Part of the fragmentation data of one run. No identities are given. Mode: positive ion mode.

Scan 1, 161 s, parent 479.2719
VS, >60%: m/z 333.2054, 197.0807
S, 25-60%: m/z 351.2181, 315.1968, 291.1953, 273.1855, 149.1329, 107.0871, 95.0855
M, 5-25%: m/z 365.2336, 347.2268, 334.2114, 321.2061, 297.1853, 274.1912, 255.1729, 173.1294, 173.0975, 171.0660, 161.1328, 159.1172, 155.0720, 151.0766, 147.1136, 137.0601, 133.0993, 127.0382, 123.0817, 121.1015, 119.0853, 109.1030, 105.0699, 97.0657, 93.0681, 81.0698, 79.0200

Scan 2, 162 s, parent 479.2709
VS, >60%: m/z 333.2056, 197.0823, 95.0861
S, 25-60%: m/z 365.2398, 351.2210, 317.1060, 315.2000, 273.1837, 185.0369, 161.0588, 159.1180, 107.0823, 97.0636, 93.0696, 91.0558
M, 5-25%: m/z 420.2866, 419.0045, 394.2210, 353.2520, 334.2117, 329.2126, 268.0486, 243.1763, 211.0716, 202.0968, 201.0780, 194.0902, 183.0149, 181.1024, 177.0105, 173.0817, 137.0606, 123.1164, 117.0690, 101.0429, 84.0815

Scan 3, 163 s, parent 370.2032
VS, >60%: m/z 370.1993, 326.2093
M, 5-25%: m/z 327.2122
W, <5%: m/z 353.1954, 352.1928, 308.2089, 147.1190, 121.0622, 119.0519, 79.0520

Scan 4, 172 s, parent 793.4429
VS, >60%: m/z 301.1784, 283.1678, 135.1148
S, 25-60%: m/z 333.2066, 265.1607, 221.1229, 157.1005, 105.0699
M, 5-25%: m/z 790.0215, 397.0902, 379.2081, 361.1980, 351.2032, 336.2235, 334.2081, 329.1750, 315.1975, 285.1840, 267.1142, 245.1162, 239.1754, 237.1771, 211.1511, 201.1150, 197.1334, 183.1008, 173.1293, 173.1060, 156.0718, 146.1025, 125.0612, 121.0266, 119.0848, 109.1016, 97.0652, 93.0727

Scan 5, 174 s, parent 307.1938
VS, >60%: m/z 289.1768
S, 25-60%: m/z 307.1914, 201.1665, 171.0127, 165.0930, 153.0024, 147.1156, 145.0989, 137.0973, 123.0784, 119.0886, 109.0997, 105.0693, 95.0853
M, 5-25%: m/z 271.1704, 247.1685, 244.1451, 229.1575, 219.1020, 200.1554, 187.1490, 175.1483, 173.1305, 173.0985, 170.9532, 161.1007, 160.0881, 159.0848, 158.1142, 155.0168, 151.0773, 147.0813, 121.1048, 95.0500, 91.0551, 74.9322

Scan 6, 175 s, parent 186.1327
VS, >60%: m/z 79.0214
S, 25-60%: m/z 97.0309, 77.0053
M, 5-25%: m/z 170.9360, 166.9364, 165.9538, 163.1207, 161.1096, 159.0027, 155.9934, 155.9579, 154.9115, 152.9275, 149.9849, 143.9813, 143.0868, 142.9494, 142.1818, 138.9206, 137.9541, 130.0701, 117.0698, 115.0102, 113.0259, 100.9416, 99.0618, 96.9967, 95.9520, 95.0150, 93.0395, 90.9467, 87.9059, 80.0079, 79.0539, 75.0256, 73.0453

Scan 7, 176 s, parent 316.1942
VS, >60%: m/z 316.1907
S, 25-60%: m/z 214.1221
M, 5-25%: m/z 215.1276, 200.1059
W, <5%: m/z 302.1722, 301.1647, 300.1617, 287.1517, 286.1422, 270.1873, 256.1681, 254.1575, 252.1872, 241.1396, 240.1368, 228.1720, 228.1385, 217.1462, 216.1323, 210.1264, 203.1269, 202.1229, 201.1114, 199.1387, 198.1342, 189.1159, 188.1042, 187.1335, 187.0970, 186.1288, 186.0908, 185.1179, 174.1257, 173.0823, 172.0759, 145.0729

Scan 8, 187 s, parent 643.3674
VS, >60%: m/z 313.1799
S, 25-60%: m/z 331.1914, 185.0972
M, 5-25%: m/z 314.1822, 267.1765, 211.1132, 203.1073, 197.0942, 186.0977, 171.0805, 159.0799
W, <5%: m/z 333.2040, 332.1944, 315.1927, 249.1639, 225.1286, 215.1464, 215.1071, 204.1062, 198.1006, 197.1307, 183.1180, 169.1018, 159.1166, 157.0997, 145.0653

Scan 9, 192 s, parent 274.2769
VS, >60%: m/z 274.2748
M, 5-25%: m/z 256.2639, 145.1011, 105.0690
W, <5%: m/z 217.0650, 215.1780, 215.1399, 213.9606, 211.1082, 197.1389, 193.0895, 189.0988, 167.0027, 161.1002, 159.1109, 157.9636, 157.0088, 152.9650, 144.0909, 143.0827, 135.9307, 135.0447, 129.9288, 129.0645, 126.0481, 124.9337, 121.1011, 120.9387, 119.0876, 118.9652, 118.9287, 109.1013, 106.0859, 91.0548, 88.0765, 70.0655

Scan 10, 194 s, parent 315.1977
VS, >60%: m/z 315.1958, 269.1853, 149.0598
S, 25-60%: m/z 214.1308, 213.1277, 199.1514, 171.0840, 159.0828, 143.0879, 131.0881, 105.0332
M, 5-25%: m/z 269.1557, 254.1659, 236.1521, 197.1330, 195.1171, 183.1143, 182.1107, 173.0964, 171.1136, 168.0857, 167.0860, 161.0972, 157.1022, 157.0711, 155.0868, 153.0712, 148.0532, 147.0815, 134.1119, 132.0954, 123.1183, 121.1030, 97.0529, 95.0480, 91.0561

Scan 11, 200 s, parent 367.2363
VS, >60%: m/z 79.0194
S, 25-60%: m/z 335.2173, 289.2166, 271.2018, 243.2061, 173.1333, 147.1175, 133.0999
M, 5-25%: m/z 349.2328, 335.1881, 307.0284, 303.1929, 291.1957, 275.1603, 244.2131, 243.0036, 227.1793, 204.1472, 201.1694, 201.1378, 194.1232, 188.1095, 185.1406, 174.1411, 169.1025, 161.1306, 148.1249, 135.1184, 132.8983, 131.0891, 127.1005, 123.1156, 119.0835, 105.0689, 93.0686, 83.0837

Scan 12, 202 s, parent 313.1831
VS, >60%: m/z 267.1727, 161.0972
S, 25-60%: m/z 298.1644, 239.1389, 236.1580, 225.1267, 211.1149, 209.1294, 209.0926, 199.1100, 197.0975, 195.1149, 191.0835, 186.1010, 185.0989, 184.0848, 181.0479, 171.0693, 170.1096, 165.0726, 161.0552, 158.1084, 147.1169, 131.0834, 115.0537, 95.0478, 93.0703
M, 5-25%: m/z 241.1238, 238.1409, 226.1324, 225.1673, 213.1252, 201.1250, 192.0997, 133.0659, 105.0672

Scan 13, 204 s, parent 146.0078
VS, >60%: m/z 95.0101
S, 25-60%: m/z 123.9668, 116.0077, 104.0155, 88.9722
M, 5-25%: m/z 125.9313, 116.9873, 115.0488, 106.9340, 104.0455, 100.9885, 96.0047, 90.9479, 86.9927, 81.9961, 76.9969, 72.9365, 70.9586

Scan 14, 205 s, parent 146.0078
VS, >60%: m/z 134.9233, 116.0059, 104.0144, 95.0087
S, 25-60%: m/z 117.9060, 105.0113, 100.0298, 97.0017, 95.9994, 89.9339, 86.0011, 82.9572, 77.9884, 72.9362
M, 5-25%: m/z 136.9144, 130.9645, 118.9245, 117.9697, 116.9076, 106.9238, 103.9979, 98.9468, 91.0541, 88.9700, 87.9014, 74.9497

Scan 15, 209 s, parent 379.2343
VS, >60%: m/z 79.0224
S, 25-60%: m/z 301.2184, 255.2139
M, 5-25%: m/z 359.8283, 327.1662, 227.1814, 227.0296, 224.0706, 213.1472, 211.0984, 207.1410, 197.1281, 183.1168, 173.1020, 171.1170, 167.0587, 159.1150, 152.9246, 148.1170, 147.1190, 145.1020, 145.0272, 133.1022, 131.0865, 123.1183, 119.0813, 117.0668, 108.0886, 93.0700, 91.0523, 79.0832
W, <5%: m/z 301.1711, 241.1792, 207.0830, 169.0755, 79.0480

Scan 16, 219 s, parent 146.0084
VS, >60%: m/z 104.0137
S, 25-60%: m/z 138.9731, 130.9644, 115.9816, 106.9769, 100.9134, 95.9854, 90.9379
M, 5-25%: m/z 134.9176, 122.0222, 107.9753

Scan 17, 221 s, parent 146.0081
VS, >60%: m/z 134.9164, 104.0192, 95.0093
S, 25-60%: m/z 132.9483, 116.0048, 105.0401, 97.0090, 90.9507, 86.9931, 76.9836, 72.9349
M, 5-25%: m/z 124.9079, 108.9578, 105.0106, 70.9568

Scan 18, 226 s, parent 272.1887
VS, >60%: m/z 100.0379
S, 25-60%: m/z 134.9209
M, 5-25%: m/z 256.2657, 248.9324, 195.1622, 178.9810, 175.0036, 170.0691, 165.9600, 160.0594, 148.0292, 141.0187, 132.9940, 130.0146, 123.0019, 118.0508, 102.9787, 96.9966, 96.9275, 94.9969, 90.9476, 88.9553, 82.0295, 79.0225, 74.0339
W, <5%: m/z 232.0291, 142.0439

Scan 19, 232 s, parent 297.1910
VS, >60%: m/z 219.1729, 135.0808, 121.0645
M, 5-25%: m/z 236.9897, 191.1749, 187.0840, 163.1124, 159.1164, 158.1857, 149.0948, 145.9800, 145.1013, 141.9502, 137.1341, 136.0840, 135.1167, 131.0947, 130.0776, 122.0631, 120.0552, 117.0683, 109.0636, 108.0914, 107.0865, 94.0761, 93.0691, 91.0542, 81.0705, 81.0580, 79.0540
W, <5%: m/z 236.9587, 191.1554, 152.1062, 133.0953, 119.0873, 94.0377

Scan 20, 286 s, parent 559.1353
VS, >60%: m/z 559.1331
W, <5%: m/z 499.0574, 391.7682, 357.0550, 347.2586, 342.7721, 335.1240, 300.0694, 295.2624, 286.9958, 286.0277, 249.0148, 229.0391, 223.0171, 221.0826, 200.8610

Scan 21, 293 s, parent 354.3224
VS, >60%: m/z 79.0206
S, 25-60%: m/z 331.3004, 313.2997, 165.0559, 115.0575
M, 5-25%: m/z 354.3190, 329.2909, 296.2601, 277.1808, 271.2535, 267.2576, 244.2182, 193.1631, 162.1348, 147.0856, 139.0950, 131.0893, 127.0879, 117.0761, 113.0792, 111.0643, 107.0565, 103.0555, 99.0661, 97.0315, 95.0764, 95.0117, 93.0371, 85.0517, 81.0688, 81.0248, 80.0221, 77.0458, 77.0050, 75.0255, 71.0305

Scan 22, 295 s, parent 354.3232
VS, >60%: m/z 331.2988, 295.2823, 79.0196
S, 25-60%: m/z 332.3038, 313.2935, 294.2680, 117.0722, 115.0571, 113.0777, 93.0385
M, 5-25%: m/z 349.3207, 319.1320, 289.2456, 278.0323, 277.8773, 268.9996, 230.1520, 226.2045, 215.9641, 189.8779, 165.1623, 155.0875, 151.9384, 145.0969, 139.0941, 135.0833, 131.0893, 131.0518, 112.0645, 109.1054, 109.0694, 102.0420, 96.0159, 81.0000, 77.0381, 72.0899

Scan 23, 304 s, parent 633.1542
VS, >60%: m/z 633.1531
W, <5%: m/z 359.0753, 357.0657, 301.0577, 227.0409, 225.0427, 93.0555

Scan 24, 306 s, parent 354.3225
VS, >60%: m/z 79.0201
S, 25-60%: m/z 331.2989, 117.0730, 95.0162
M, 5-25%: m/z 350.3038, 332.3006, 313.2909, 311.2823, 298.9038, 286.2537, 268.1218, 243.2167, 198.1191, 177.1303, 165.0550, 163.1076, 145.1044, 143.0887, 131.0861, 129.0747, 118.0742, 115.0605, 113.0780, 111.1219, 111.0440, 105.0335, 103.0571, 99.0641, 98.0341, 97.1036, 97.0307, 93.0359, 85.0330, 77.0335, 77.0024, 75.0256

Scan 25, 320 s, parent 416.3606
VS, >60%: m/z 79.0196
S, 25-60%: m/z 338.3383
M, 5-25%: m/z 339.3427, 321.3133, 312.0206, 304.3125, 282.2854, 254.2484, 240.2340, 223.2082, 205.2000, 192.1812, 182.1662, 177.1649, 169.0486, 167.1429, 163.1496, 149.1310, 146.1007, 123.1122, 121.1021, 114.0905, 111.0822, 100.0763, 97.1030, 83.0840, 80.0243, 79.0534
W, <5%: m/z 355.0918, 322.3090, 296.3332, 247.2353, 139.1405, 97.0682, 95.0876, 83.0519

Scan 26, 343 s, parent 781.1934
VS, >60%: m/z 781.1929
W, <5%: m/z 779.3538, 779.1217, 772.7015, 765.6135, 763.9446, 753.1873, 741.4432, 583.4423, 555.5586, 554.5613, 552.2726, 536.5339, 523.3089, 521.5954, 469.3434, 449.1732, 414.8068, 382.1737, 374.1061, 361.0273, 359.0404, 357.8329, 357.0348, 337.1123, 300.0600, 295.0525, 287.0104, 285.0071, 284.2872, 198.0087, 197.0032, 138.1382, 123.0678, 95.0494, 92.0606

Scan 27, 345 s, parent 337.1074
VS, >60%: m/z 334.3104, 259.1068, 154.9674, 116.9855, 102.9198, 86.0533, 83.0841
S, 25-60%: m/z 325.9501, 275.1252, 212.8599, 149.1260, 111.0812, 97.0656

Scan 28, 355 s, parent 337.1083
VS, >60%: m/z 337.1042
M, 5-25%: m/z 249.1438, 240.9937, 224.1328, 219.1334, 165.0923, 157.0507, 154.9635, 122.9436, 95.0847
W, <5%: m/z 238.1470, 152.9562

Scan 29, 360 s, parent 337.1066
VS, >60%: m/z 337.1042
M, 5-25%: m/z 296.1543, 275.1644, 219.8759, 170.9691, 169.9603, 154.9539, 152.9500, 81.0755

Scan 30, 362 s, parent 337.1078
VS, >60%: m/z 337.1031
M, 5-25%: m/z 249.9941, 199.9564, 195.0966, 137.0724, 110.0977, 81.0692
W, <5%: m/z 319.0870, 91.0543

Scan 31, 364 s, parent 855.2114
VS, >60%: m/z 855.2094
W, <5%: m/z 782.6387, 448.1171, 432.0848, 373.1076, 371.1002, 360.0248, 359.0670, 358.0727, 357.0653, 356.0699, 346.9845, 301.0630, 299.0568, 297.0879, 287.0115, 227.0319, 226.0413, 169.0537, 168.0575, 167.0533, 91.0571, 74.0467, 73.0426

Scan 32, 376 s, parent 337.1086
VS, >60%: m/z 337.1037
M, 5-25%: m/z 278.2426, 272.8652, 258.9621, 198.9602, 193.0242, 182.9692, 173.9900, 172.0887, 154.9952, 153.9566, 130.0730, 105.0351, 97.0666, 84.0943, 84.0789, 79.0196
W, <5%: m/z 79.0546

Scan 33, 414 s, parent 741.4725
VS, >60%: m/z 663.4562, 495.2675
S, 25-60%: m/z 607.3954, 551.3288, 439.2048, 383.1397
M, 5-25%: m/z 665.4650, 664.4584, 663.3882, 608.3997, 552.3354, 496.2690, 440.2041, 384.1451, 327.0798, 308.1202, 251.0453
W, <5%: m/z 685.4487, 664.3412, 607.3218, 597.3420, 553.3301, 552.2596, 551.2764, 497.2735, 363.1692, 328.0718, 327.0354, 307.1086

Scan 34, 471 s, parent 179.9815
VS, >60%: m/z 79.0215
S, 25-60%: m/z 122.9305, 120.9327, 119.9606, 102.9119, 84.9606
M, 5-25%: m/z 166.9418, 162.0741, 160.9383, 156.9327, 154.9702, 154.9500, 153.9839, 152.9519, 140.9611, 139.9691, 138.9376, 137.9681, 137.9471, 135.9539, 135.8951, 133.9108, 123.0773, 120.9797, 118.9433, 116.9745, 116.9459, 105.9508, 105.0446, 101.9674, 98.9471, 98.8951, 97.0357, 95.9748, 93.1199, 92.9502

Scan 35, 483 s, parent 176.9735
VS, >60%: m/z 104.0131, 95.0096, 86.0051
S, 25-60%: m/z 97.0054, 96.0078, 91.0557, 90.9429, 86.9937, 72.9371
M, 5-25%: m/z 174.9879, 166.9455, 150.9695, 149.9401, 146.9987, 146.0093, 141.9692, 137.0740, 134.9565, 125.0131, 120.9481, 118.9914, 118.0013, 117.0020, 113.9670, 110.9879, 109.9924, 108.9941, 107.0009, 105.0095, 99.9984, 99.0043, 88.9203, 87.9937, 80.9822, 79.0244
W, <5%: m/z 97.9705

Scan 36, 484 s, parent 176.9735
VS, >60%: m/z 95.0094
S, 25-60%: m/z 117.0050, 116.0045, 104.0151, 96.0042, 91.0537, 86.0034
M, 5-25%: m/z 166.9454, 150.9697, 147.0040, 146.0099, 139.0001, 135.9454, 132.9626, 127.0104, 126.0105, 125.0402, 125.0132, 119.0510, 118.0000, 116.9730, 111.9373, 108.9923, 108.0001, 105.0112, 100.9428, 99.9906, 98.0079, 97.0056, 90.9455, 88.9878, 87.9993, 86.9916, 74.9677, 71.0342, 70.9411

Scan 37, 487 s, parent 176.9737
VS, >60%: m/z 104.0157, 96.0087, 95.0088
S, 25-60%: m/z 126.0132, 118.0030, 117.0024, 116.0033, 105.0111, 97.0050, 90.9476, 86.0055
M, 5-25%: m/z 174.9861, 166.9676, 136.9306, 132.9634, 128.9520, 125.0084, 110.9809, 109.9783, 107.9893, 107.0005, 106.0073, 101.8779, 100.9431, 96.9713, 95.1063, 94.9013, 91.0531, 86.9912, 81.0720, 76.9973, 72.9301, 71.9298, 70.9572

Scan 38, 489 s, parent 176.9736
VS, >60%: m/z 95.0087
S, 25-60%: m/z 116.0059, 104.0146, 96.0069, 90.9480
M, 5-25%: m/z 172.9513, 147.0000, 138.9670, 134.9758, 126.0147, 125.9920, 125.0130, 120.9941, 119.0474, 116.9953, 116.9647, 113.9725, 109.9857, 108.9945, 108.9592, 107.9908, 105.0139, 102.9515, 100.9363, 98.9890, 98.9382, 97.0039, 89.9424, 87.9973, 86.9907, 86.0030, 77.9861
W, <5%: m/z 171.0297, 165.0572, 117.9312, 96.9612

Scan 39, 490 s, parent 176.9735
VS, >60%: m/z 95.0096
S, 25-60%: m/z 104.0137, 95.9985
M, 5-25%: m/z 174.9846, 150.9706, 146.0094, 135.9477, 135.1035, 126.0093, 125.9857, 125.0117, 119.0242, 118.9203, 117.9999, 117.0037, 116.0085, 113.9613, 109.9933, 109.0152, 107.9976, 107.0026, 105.0123, 103.9578, 99.9874, 97.0088, 92.9551, 91.1110, 91.0466, 90.9488, 89.9382, 87.0008, 86.0016, 84.9601, 79.0233, 78.9900, 69.9879

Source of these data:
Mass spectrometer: Maxis II HD Bruker q-TOF
Preparation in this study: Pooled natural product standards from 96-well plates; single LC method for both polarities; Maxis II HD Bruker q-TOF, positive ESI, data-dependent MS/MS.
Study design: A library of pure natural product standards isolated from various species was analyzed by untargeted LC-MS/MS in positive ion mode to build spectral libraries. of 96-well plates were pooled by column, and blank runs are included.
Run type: standard
Project: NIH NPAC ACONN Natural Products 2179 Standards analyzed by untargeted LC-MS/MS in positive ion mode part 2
